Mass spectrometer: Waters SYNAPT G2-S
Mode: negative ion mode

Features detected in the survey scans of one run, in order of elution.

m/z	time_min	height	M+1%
509.040	4.09	1.8e3	-
377.182	4.09	1.3e3	-
413.053	4.09	1.2e3	-
278.880	4.09	9.5e2	-
271.028	4.09	7.5e2	-
227.038	4.09	7.2e2	-
573.128	4.09	7.0e2	-
315.181	4.09	5.6e2	-
345.156	4.15	1.6e3	-
241.145	4.15	1.5e3	-
378.158	4.15	1.2e3	-
559.112	4.15	9.6e2	-
242.997	4.15	9.3e2	-
496.997	4.15	8.9e2	-
240.887	4.15	6.2e2	-
100.933	4.15	5.1e2	-
445.208	4.15	4.5e2	-
577.118	4.15	3.3e2	-
456.989	4.23	1.9e3	-
353.034	4.23	1.9e3	22
136.892	4.23	1.6e3	-
510.046	4.23	1.6e3	-
360.152	4.23	7.0e2	-
478.969	4.23	6.9e2	-
114.934	4.23	6.0e2	-
318.139	4.23	5.6e2	-
432.197	4.23	5.3e2	-
576.937	4.23	4.5e2	-
217.909	4.23	3.6e2	-
363.882	4.23	3.5e2	-
481.100	4.29	2.0e3	-
393.121	4.29	8.4e2	-
500.772	4.29	8.3e2	-
338.817	4.29	5.6e2	-
547.146	4.29	5.1e2	-
382.819	4.29	5.0e2	-
287.058	4.29	4.6e2	-
195.907	4.29	4.2e2	-
575.087	4.29	4.0e2	-
313.063	4.29	4.0e2	-
319.047	4.37	2.0e3	-
396.033	4.37	1.5e3	-
343.916	4.37	6.7e2	-
218.021	4.37	5.5e2	-
481.138	4.37	5.3e2	-
472.772	4.37	4.9e2	-
235.100	4.37	3.1e2	-
368.117	4.42	1.5e3	-
381.028	4.42	9.4e2	-
305.016	4.42	8.2e2	-
392.991	4.42	7.3e2	-
124.007	4.42	7.2e2	-
337.003	4.42	7.1e2	-
569.058	4.48	1.8e3	-
194.906	4.48	1.7e3	-
117.929	4.48	1.2e3	-
315.102	4.48	9.1e2	-
367.086	4.48	8.3e2	-
170.890	4.48	6.5e2	-
411.168	4.48	5.4e2	-
364.182	4.48	4.6e2	-
367.013	4.56	2.2e3	-
463.124	4.56	1.7e3	-
402.804	4.56	1.5e3	-
396.789	4.56	1.1e3	-
393.159	4.56	9.7e2	-
365.809	4.56	9.1e2	-
395.043	4.56	8.9e2	-
429.176	4.56	8.0e2	-
177.903	4.56	7.9e2	-
558.137	4.56	7.8e2	35
445.077	4.56	7.7e2	-
543.043	4.56	7.3e2	-
274.825	4.56	6.8e2	-
271.836	4.56	6.7e2	-
579.116	4.56	6.2e2	-
219.845	4.56	5.8e2	-
165.020	4.56	4.8e2	-
392.779	4.56	4.5e2	-
199.851	4.62	5.3e2	-
543.075	4.62	5.2e2	-
137.097	4.62	4.9e2	-
299.022	4.70	1.5e3	-
193.035	4.70	1.4e3	-
544.737	4.70	5.8e2	-
338.853	4.70	4.9e2	-
528.053	4.70	3.8e2	-
284.150	4.76	2.1e3	-
328.861	4.76	1.7e3	-
391.198	4.76	1.5e3	-
248.900	4.76	1.4e3	-
199.134	4.76	1.3e3	-
347.207	4.76	9.7e2	-
265.107	4.76	7.8e2	-
136.923	4.76	5.6e2	-
379.088	4.76	4.7e2	-
549.030	4.76	3.3e2	-
241.883	4.84	1.1e3	-
276.847	4.84	1.1e3	-
152.918	4.84	1.1e3	-
